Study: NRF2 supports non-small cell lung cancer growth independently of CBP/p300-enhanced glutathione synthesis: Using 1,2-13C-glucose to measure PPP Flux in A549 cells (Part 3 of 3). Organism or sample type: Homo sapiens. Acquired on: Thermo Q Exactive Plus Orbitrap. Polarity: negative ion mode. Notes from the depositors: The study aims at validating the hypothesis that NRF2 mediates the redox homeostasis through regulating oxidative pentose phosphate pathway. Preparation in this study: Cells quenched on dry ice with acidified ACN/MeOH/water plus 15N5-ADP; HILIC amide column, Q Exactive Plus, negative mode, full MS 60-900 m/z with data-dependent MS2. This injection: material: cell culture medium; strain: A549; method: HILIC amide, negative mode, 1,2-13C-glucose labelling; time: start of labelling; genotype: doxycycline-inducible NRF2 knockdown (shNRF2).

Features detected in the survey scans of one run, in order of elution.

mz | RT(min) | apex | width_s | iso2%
288.909 | 4.25 | 1.0e5 | 5 | -
316.847 | 4.25 | 1.0e5 | 3 | -
315.848 | 4.25 | 1.0e5 | 3 | -
130.956 | 4.25 | 9.8e4 | 5 | -
213.707 | 4.25 | 9.4e4 | 3 | -
218.942 | 4.25 | 8.1e4 | 6 | -
424.081 | 4.26 | 1.4e6 | 3 | -
209.009 | 4.26 | 7.5e5 | 2 | -
370.730 | 4.26 | 4.2e5 | 3 | -
228.370 | 4.26 | 2.5e5 | 3 | -
136.891 | 4.26 | 1.8e5 | 2 | -
143.915 | 4.26 | 1.5e5 | 26 | -
175.024 | 4.26 | 9.9e4 | 2 | -
246.936 | 4.26 | 8.4e4 | 9 | -
290.894 | 4.26 | 8.1e4 | 6 | -
154.938 | 4.26 | 7.9e4 | 7 | -
282.385 | 4.26 | 3.7e5 | 3 | -
98.955 | 4.26 | 3.4e5 | 2 | -
178.962 | 4.26 | 3.1e5 | 3 | -
216.909 | 4.26 | 1.2e5 | 2 | -
283.053 | 4.26 | 1.1e5 | 2 | -
328.072 | 4.26 | 9.0e4 | 3 | -
97.958 | 4.26 | 8.7e4 | 2 | -
132.922 | 4.27 | 6.6e5 | 45 | -
260.873 | 4.27 | 1.9e5 | 2 | -
358.934 | 4.27 | 1.1e5 | 3 | -
343.059 | 4.27 | 1.3e6 | 2 | -
424.582 | 4.27 | 6.5e5 | 3 | -
410.083 | 4.27 | 6.2e5 | 2 | -
200.944 | 4.27 | 3.7e5 | 3 | -
383.053 | 4.27 | 2.8e5 | 2 | -
354.050 | 4.27 | 2.4e5 | 2 | -
364.070 | 4.27 | 1.9e5 | 2 | -
378.058 | 4.27 | 9.8e4 | 3 | -
409.075 | 4.27 | 8.9e4 | 2 | -
371.399 | 4.27 | 8.6e4 | 4 | -
356.058 | 4.27 | 8.4e4 | 3 | -
435.072 | 4.27 | 2.7e5 | 2 | -
282.719 | 4.27 | 2.3e5 | 1 | -
421.075 | 4.27 | 1.4e5 | 2 | -
249.099 | 4.27 | 1.3e5 | 4 | -
446.954 | 4.27 | 1.0e5 | 2 | -
282.948 | 4.28 | 2.2e5 | 3 | -
141.009 | 4.28 | 6.1e5 | 5 | -
289.712 | 4.28 | 3.3e5 | 2 | -
116.933 | 4.28 | 2.8e5 | 9 | -
410.049 | 4.28 | 1.8e5 | 4 | -
350.028 | 4.28 | 1.4e5 | 1 | -
195.050 | 4.29 | 4.0e5 | 3 | -
101.980 | 4.29 | 1.9e5 | 1 | -
364.951 | 4.29 | 1.6e5 | 3 | -
115.039 | 4.29 | 5.7e5 | 36 | -
157.970 | 4.29 | 1.8e5 | 2 | -
119.946 | 4.29 | 1.4e5 | 1 | -
149.944 | 4.30 | 1.6e5 | 4 | -
116.971 | 4.30 | 1.6e5 | 6 | -
283.029 | 4.30 | 1.4e5 | 4 | -
142.995 | 4.30 | 1.3e5 | 5 | -
284.990 | 4.30 | 1.1e5 | 3 | -
99.005 | 4.30 | 1.3e6 | 3 | -
381.009 | 4.30 | 7.1e5 | 5 | -
154.993 | 4.30 | 2.8e5 | 5 | -
125.004 | 4.30 | 1.4e5 | 3 | -
103.955 | 4.30 | 9.0e4 | 3 | -
320.997 | 4.30 | 8.8e4 | 5 | -
147.946 | 4.30 | 2.7e5 | 4 | -
297.280 | 4.30 | 1.3e5 | 5 | -
263.012 | 4.30 | 1.3e5 | 4 | -
129.975 | 4.31 | 5.6e5 | 3 | -
345.015 | 4.31 | 1.6e5 | 3 | -
82.002 | 4.31 | 1.4e5 | 2 | -
137.026 | 4.31 | 1.3e5 | 3 | -
95.979 | 4.31 | 1.2e5 | 4 | -
139.804 | 4.31 | 1.1e5 | 3 | -
109.985 | 4.31 | 1.0e5 | 3 | -
142.242 | 4.31 | 1.0e5 | 3 | -
117.000 | 4.31 | 1.0e5 | 3 | -
207.046 | 4.31 | 9.7e4 | 3 | -
509.021 | 4.31 | 9.7e4 | 3 | -
95.980 | 4.31 | 8.6e4 | 3 | -
209.004 | 4.31 | 9.9e5 | 3 | -
373.010 | 4.31 | 5.7e5 | 3 | -
215.014 | 4.31 | 5.1e5 | 4 | -
112.984 | 4.31 | 4.2e5 | 5 | -
217.011 | 4.31 | 1.7e5 | 8 | -
130.930 | 4.31 | 1.3e5 | 2 | -
206.004 | 4.31 | 1.1e5 | 3 | -
382.013 | 4.31 | 1.1e5 | 5 | -
619.019 | 4.31 | 1.1e5 | 2 | -
656.997 | 4.31 | 1.1e5 | 3 | -
193.921 | 4.31 | 1.0e5 | 2 | -
291.007 | 4.32 | 1.2e6 | 3 | -
181.009 | 4.32 | 6.2e5 | 4 | -
221.030 | 4.32 | 5.0e5 | 2 | -
180.041 | 4.32 | 1.3e5 | 8 | -
155.031 | 4.32 | 8.9e4 | 4 | -
551.032 | 4.32 | 6.8e5 | 3 | -
455.014 | 4.32 | 3.0e5 | 2 | -
537.017 | 4.32 | 1.8e5 | 3 | -
427.018 | 4.32 | 1.4e5 | 1 | -
627.018 | 4.32 | 1.2e5 | 3 | -
574.993 | 4.32 | 8.8e4 | 3 | -
633.035 | 4.33 | 2.8e5 | 3 | -
545.015 | 4.33 | 1.8e5 | 4 | -
165.022 | 4.33 | 1.8e5 | 4 | -
325.311 | 4.33 | 1.0e5 | 4 | -
492.990 | 4.33 | 9.2e4 | 3 | -
129.005 | 4.33 | 8.8e4 | 4 | -
143.990 | 4.33 | 1.2e6 | 3 | -
463.012 | 4.33 | 4.5e5 | 4 | -
122.021 | 4.33 | 2.1e5 | 3 | -
294.982 | 4.33 | 1.9e5 | 5 | -
197.048 | 4.33 | 9.7e4 | 5 | -
112.998 | 4.33 | 9.6e4 | 5 | -
142.244 | 4.33 | 8.5e4 | 2 | -
139.805 | 4.33 | 8.3e4 | 2 | -
119.946 | 4.34 | 1.0e5 | 6 | -
218.963 | 4.34 | 8.0e4 | 5 | -
356.978 | 4.35 | 9.7e4 | 4 | -
101.980 | 4.35 | 1.6e5 | 2 | -
125.899 | 4.35 | 1.5e5 | 3 | -
96.008 | 4.35 | 1.4e5 | 7 | -
126.055 | 4.35 | 9.1e4 | 8 | -
339.327 | 4.35 | 8.3e4 | 17 | -
106.040 | 4.35 | 5.6e5 | 3 | -
96.975 | 4.35 | 2.6e5 | 11 | -
354.050 | 4.35 | 1.9e5 | 4 | -
290.047 | 4.35 | 9.1e4 | 2 | -
132.922 | 4.36 | 4.4e5 | 2 | -
118.926 | 4.36 | 2.7e5 | 2 | -
372.062 | 4.36 | 2.2e5 | 4 | -
421.074 | 4.36 | 1.7e5 | 2 | -
163.519 | 4.36 | 1.5e5 | 5 | -
339.904 | 4.37 | 2.2e5 | 20 | -
117.927 | 4.37 | 1.2e6 | 2 | -
364.070 | 4.37 | 4.5e5 | 4 | -
410.585 | 4.37 | 4.2e5 | 4 | -
282.385 | 4.37 | 1.2e5 | 5 | -
106.040 | 4.38 | 6.0e5 | 3 | -
424.081 | 4.38 | 3.4e5 | 4 | -
112.954 | 4.38 | 2.7e5 | 2 | -
421.576 | 4.38 | 1.4e5 | 2 | -
372.564 | 4.38 | 9.3e4 | 3 | -
127.000 | 4.38 | 1.2e6 | 7 | -
132.922 | 4.38 | 6.2e5 | 1 | -
343.059 | 4.38 | 5.1e5 | 4 | -
125.899 | 4.38 | 1.8e5 | 2 | -
143.915 | 4.38 | 1.5e5 | 56 | -
162.893 | 4.38 | 9.8e4 | 6 | -
329.050 | 4.39 | 5.3e5 | 5 | -
419.089 | 4.39 | 2.5e5 | 19 | -
141.070 | 4.39 | 1.8e5 | 3 | -
411.087 | 4.39 | 1.7e5 | 4 | -
418.079 | 4.39 | 1.2e5 | 4 | -
116.923 | 4.39 | 1.2e5 | 4 | -
234.872 | 4.40 | 9.9e4 | 10 | -
237.871 | 4.40 | 1.3e5 | 9 | -
249.098 | 4.40 | 1.0e5 | 3 | -
116.968 | 4.41 | 1.2e5 | 3 | -
154.946 | 4.41 | 1.0e6 | 6 | -
135.944 | 4.41 | 8.1e5 | 6 | -
410.083 | 4.41 | 7.2e5 | 5 | -
118.926 | 4.41 | 5.0e5 | 3 | -
314.930 | 4.41 | 4.5e5 | 18 | -
356.049 | 4.41 | 4.1e5 | 9 | -
115.920 | 4.41 | 3.1e5 | 14 | -
343.561 | 4.41 | 3.0e5 | 4 | -
169.877 | 4.41 | 2.9e5 | 6 | -
167.877 | 4.41 | 2.9e5 | 13 | -
125.899 | 4.41 | 2.5e5 | 1 | -
370.731 | 4.41 | 1.8e5 | 5 | -
166.022 | 4.41 | 1.7e5 | 9 | -
343.046 | 4.41 | 1.4e5 | 4 | -
310.036 | 4.41 | 1.4e5 | 19 | -
248.986 | 4.41 | 1.4e5 | 2 | -
283.538 | 4.41 | 1.3e5 | 3 | -
133.923 | 4.41 | 1.2e5 | 7 | -
130.991 | 4.41 | 1.1e5 | 6 | -
164.002 | 4.41 | 9.9e4 | 4 | -
164.077 | 4.41 | 9.7e4 | 2 | -
160.892 | 4.41 | 9.6e4 | 14 | -
371.058 | 4.42 | 6.1e5 | 8 | -
398.124 | 4.42 | 1.8e5 | 8 | -
240.870 | 4.42 | 1.6e5 | 13 | -
140.962 | 4.42 | 1.6e5 | 3 | -
116.923 | 4.42 | 1.5e5 | 5 | -
248.846 | 4.42 | 1.3e5 | 3 | -
238.870 | 4.42 | 1.2e5 | 7 | -
238.950 | 4.42 | 1.1e5 | 2 | -
159.893 | 4.42 | 7.9e4 | 2 | -
381.882 | 4.42 | 1.7e5 | 16 | -
363.554 | 4.42 | 1.3e5 | 6 | -
284.056 | 4.42 | 1.1e5 | 5 | -
184.052 | 4.42 | 1.1e5 | 5 | -
241.181 | 4.42 | 9.2e4 | 13 | -
285.040 | 4.42 | 9.2e5 | 4 | -
351.012 | 4.42 | 8.1e5 | 6 | -
175.002 | 4.42 | 6.7e5 | 4 | -
241.050 | 4.42 | 5.2e5 | 5 | -
205.012 | 4.42 | 4.0e5 | 4 | -
116.933 | 4.42 | 3.6e5 | 4 | -
378.386 | 4.42 | 2.2e5 | 6 | -
212.995 | 4.42 | 1.9e5 | 3 | -
163.943 | 4.42 | 1.8e5 | 2 | -
206.500 | 4.42 | 1.7e5 | 2 | -
355.978 | 4.42 | 1.7e5 | 2 | -
557.593 | 4.42 | 9.4e4 | 4 | -
189.040 | 4.42 | 9.3e4 | 5 | -
141.961 | 4.42 | 9.1e4 | 2 | -
137.026 | 4.42 | 9.0e4 | 5 | -
295.085 | 4.42 | 8.0e4 | 11 | -
278.042 | 4.43 | 9.0e4 | 7 | -
165.515 | 4.43 | 1.3e5 | 3 | -
253.997 | 4.43 | 1.1e5 | 4 | -
129.026 | 4.43 | 9.2e4 | 3 | -
153.007 | 4.44 | 2.1e5 | 4 | -
197.060 | 4.44 | 1.7e5 | 5 | -
213.974 | 4.44 | 1.7e5 | 7 | -
286.044 | 4.44 | 1.4e5 | 5 | -
145.086 | 4.44 | 8.3e4 | 5 | -
172.008 | 4.44 | 1.0e5 | 3 | -
105.045 | 4.44 | 8.6e4 | 7 | -
116.968 | 4.45 | 1.7e5 | 5 | -
329.010 | 4.45 | 1.7e5 | 6 | -
141.070 | 4.45 | 1.6e5 | 5 | -
135.019 | 4.45 | 1.3e5 | 5 | -
329.224 | 4.45 | 1.3e5 | 5 | -
249.100 | 4.45 | 1.2e5 | 6 | -
234.958 | 4.45 | 8.6e4 | 7 | -
155.007 | 4.45 | 8.6e4 | 7 | -
155.063 | 4.45 | 8.0e4 | 5 | -
88.987 | 4.45 | 4.1e5 | 16 | -
239.871 | 4.45 | 8.9e4 | 11 | -
248.986 | 4.46 | 1.3e5 | 6 | -
95.980 | 4.46 | 1.2e5 | 4 | -
386.544 | 4.46 | 9.3e4 | 6 | -
239.201 | 4.46 | 8.4e4 | 26 | -
187.061 | 4.46 | 8.4e4 | 19 | -
116.933 | 4.46 | 3.7e5 | 3 | -
125.899 | 4.46 | 2.0e5 | 4 | -
342.567 | 4.46 | 2.0e5 | 5 | -
141.010 | 4.46 | 1.5e5 | 6 | -
116.888 | 4.46 | 1.2e5 | 2 | -
327.087 | 4.46 | 1.1e5 | 2 | -
140.963 | 4.46 | 1.0e5 | 3 | -
367.566 | 4.46 | 7.9e4 | 7 | -
96.968 | 4.47 | 1.1e6 | 3 | -
116.930 | 4.47 | 2.8e5 | 2 | -
143.020 | 4.47 | 1.8e5 | 5 | -
100.932 | 4.48 | 1.1e5 | 11 | -
121.024 | 4.48 | 8.9e4 | 4 | -
126.904 | 4.48 | 8.8e4 | 6 | -
62.003 | 4.49 | 1.6e5 | 4 | -
72.992 | 4.49 | 1.5e5 | 24 | -
61.019 | 4.49 | 1.4e5 | 1 | -
103.002 | 4.49 | 1.4e5 | 2 | -
61.985 | 4.49 | 1.2e5 | 4 | -
125.899 | 4.49 | 1.7e5 | 2 | -
141.022 | 4.49 | 1.1e5 | 2 | -
731.135 | 4.49 | 8.0e4 | 3 | -
365.565 | 4.50 | 9.7e5 | 5 | -
557.091 | 4.50 | 1.4e5 | 7 | -
345.025 | 4.50 | 9.0e4 | 9 | -
371.727 | 4.50 | 1.8e5 | 9 | -
60.001 | 4.50 | 1.5e5 | 3 | -
60.014 | 4.50 | 1.0e5 | 5 | -
343.069 | 4.50 | 8.4e4 | 7 | -
355.557 | 4.50 | 1.2e5 | 15 | -
389.061 | 4.50 | 9.6e4 | 9 | -
375.553 | 4.51 | 9.3e5 | 5 | -
242.705 | 4.51 | 4.9e5 | 5 | -
381.734 | 4.51 | 2.7e5 | 6 | -
417.073 | 4.51 | 2.5e5 | 10 | -
370.730 | 4.51 | 1.8e5 | 2 | -
366.066 | 4.51 | 1.8e5 | 6 | -
376.741 | 4.51 | 1.8e5 | 4 | -
248.846 | 4.51 | 1.1e5 | 3 | -
370.060 | 4.51 | 1.0e5 | 3 | -
362.399 | 4.51 | 4.6e5 | 11 | -
99.924 | 4.51 | 2.6e5 | 11 | -
573.606 | 4.51 | 1.7e5 | 2 | -
116.886 | 4.51 | 1.6e5 | 3 | -
730.132 | 4.51 | 1.5e5 | 3 | -
141.022 | 4.51 | 1.1e5 | 3 | -
320.572 | 4.51 | 1.1e5 | 2 | -
234.958 | 4.51 | 1.0e5 | 22 | -
143.020 | 4.51 | 9.1e4 | 3 | -
384.067 | 4.51 | 8.0e4 | 2 | -
116.970 | 4.52 | 1.1e5 | 2 | -
269.212 | 4.52 | 1.0e5 | 6 | -
125.899 | 4.53 | 1.7e5 | 3 | -
505.094 | 4.53 | 1.3e5 | 3 | -
356.395 | 4.53 | 1.1e5 | 3 | -
116.888 | 4.53 | 9.5e4 | 1 | -
265.043 | 4.53 | 1.7e5 | 6 | -
378.318 | 4.53 | 9.6e4 | 7 | -
174.933 | 4.54 | 1.5e5 | 26 | -
116.933 | 4.54 | 4.0e5 | 3 | -
364.046 | 4.54 | 3.0e5 | 7 | -
361.020 | 4.54 | 1.4e5 | 3 | -
382.403 | 4.54 | 1.3e5 | 3 | -
423.741 | 4.54 | 1.2e5 | 3 | -
249.100 | 4.54 | 1.1e5 | 3 | -
127.896 | 4.54 | 1.0e5 | 13 | -
180.006 | 4.54 | 1.0e5 | 5 | -
141.070 | 4.54 | 1.0e5 | 3 | -
414.409 | 4.55 | 1.4e5 | 10 | -
260.976 | 4.55 | 9.7e4 | 5 | -
278.042 | 4.56 | 8.7e4 | 2 | -
376.406 | 4.56 | 2.9e5 | 6 | -
116.933 | 4.57 | 3.1e5 | 2 | -
573.105 | 4.57 | 1.9e5 | 10 | -
114.933 | 4.57 | 1.2e6 | 8 | -
125.899 | 4.57 | 1.9e5 | 3 | -
249.101 | 4.57 | 1.1e5 | 5 | -
141.070 | 4.57 | 9.0e4 | 5 | -
155.064 | 4.57 | 8.0e4 | 1 | -
116.923 | 4.57 | 1.6e5 | 6 | -
382.069 | 4.58 | 2.1e5 | 9 | -
416.413 | 4.58 | 2.1e5 | 7 | -
544.102 | 4.58 | 1.5e5 | 5 | -
116.923 | 4.58 | 1.3e5 | 4 | -
504.760 | 4.58 | 1.3e5 | 2 | -
248.847 | 4.58 | 1.1e5 | 4 | -
407.082 | 4.59 | 2.9e5 | 9 | -
125.899 | 4.59 | 1.5e5 | 2 | -
60.001 | 4.59 | 1.3e5 | 2 | -
565.113 | 4.59 | 1.1e5 | 3 | -
60.019 | 4.59 | 2.3e5 | 1 | -
383.881 | 4.59 | 1.6e5 | 29 | -
143.020 | 4.59 | 1.4e5 | 2 | -
106.040 | 4.60 | 5.3e5 | 2 | -
178.972 | 4.60 | 2.4e5 | 19 | -
183.102 | 4.60 | 8.3e4 | 6 | -
255.196 | 4.60 | 8.1e4 | 36 | -
174.946 | 4.61 | 5.4e5 | 66 | -
60.031 | 4.61 | 1.6e5 | 3 | -
378.721 | 4.61 | 1.1e5 | 4 | -
155.007 | 4.61 | 8.8e4 | 7 | -
372.062 | 4.61 | 1.1e5 | 6 | -
278.042 | 4.61 | 1.0e5 | 2 | -
414.743 | 4.62 | 8.9e4 | 3 | -
218.963 | 4.62 | 8.5e4 | 15 | -
144.066 | 4.62 | 8.0e4 | 29 | -
143.070 | 4.62 | 3.2e5 | 138 | -
358.944 | 4.62 | 9.3e4 | 10 | -
114.933 | 4.63 | 1.3e6 | 7 | -
94.979 | 4.63 | 1.1e6 | 23 | -
192.911 | 4.63 | 7.8e5 | 35 | -
118.926 | 4.63 | 7.8e5 | 36 | -
244.357 | 4.63 | 7.3e5 | 4 | -
196.903 | 4.63 | 5.8e5 | 27 | -
121.028 | 4.63 | 5.6e5 | 89 | -
125.042 | 4.63 | 5.1e5 | 19 | -
321.064 | 4.63 | 4.2e5 | 5 | -
237.364 | 4.63 | 3.5e5 | 6 | -
387.036 | 4.63 | 1.8e5 | 5 | -
246.937 | 4.63 | 1.1e5 | 8 | -
245.026 | 4.63 | 9.9e4 | 7 | -
215.031 | 4.63 | 9.6e4 | 4 | -
255.581 | 4.63 | 8.7e4 | 3 | -
347.044 | 4.63 | 8.6e4 | 3 | -
62.984 | 4.63 | 8.3e4 | 3 | -
365.276 | 4.63 | 8.0e4 | 2 | -
173.045 | 4.63 | 8.0e4 | 9 | -
228.370 | 4.63 | 9.2e5 | 5 | -
133.013 | 4.63 | 3.8e5 | 18 | -
169.877 | 4.63 | 2.4e5 | 8 | -
343.561 | 4.63 | 2.1e5 | 4 | -
159.938 | 4.63 | 1.7e5 | 18 | -
136.891 | 4.63 | 1.7e5 | 26 | -
731.116 | 4.63 | 1.7e5 | 4 | -
384.730 | 4.63 | 1.5e5 | 5 | -
351.860 | 4.63 | 1.4e5 | 3 | -
161.913 | 4.63 | 1.3e5 | 2 | -
284.920 | 4.63 | 1.2e5 | 13 | -
229.694 | 4.63 | 1.1e5 | 4 | -
611.126 | 4.63 | 1.1e5 | 11 | -
248.846 | 4.63 | 1.1e5 | 3 | -
137.026 | 4.63 | 8.1e4 | 9 | -
255.685 | 4.64 | 1.7e5 | 4 | -
356.550 | 4.64 | 1.7e5 | 3 | -
222.367 | 4.64 | 1.0e5 | 6 | -
78.958 | 4.64 | 4.3e5 | 41 | -
60.019 | 4.64 | 2.3e5 | 3 | -
295.018 | 4.64 | 2.0e5 | 1 | -
235.697 | 4.64 | 1.4e5 | 2 | -
362.071 | 4.64 | 1.3e5 | 5 | -
229.039 | 4.64 | 1.2e5 | 3 | -
414.038 | 4.64 | 1.1e5 | 6 | -
391.389 | 4.64 | 9.9e4 | 3 | -
94.029 | 4.64 | 9.0e4 | 16 | -
392.908 | 4.64 | 8.7e4 | 12 | -
252.924 | 4.64 | 8.5e4 | 9 | -
61.019 | 4.65 | 1.6e5 | 2 | -
387.538 | 4.65 | 1.1e5 | 4 | -
377.549 | 4.65 | 1.0e5 | 2 | -
267.030 | 4.66 | 1.2e5 | 7 | -
237.699 | 4.66 | 9.9e4 | 7 | -
276.342 | 4.66 | 8.6e4 | 6 | -
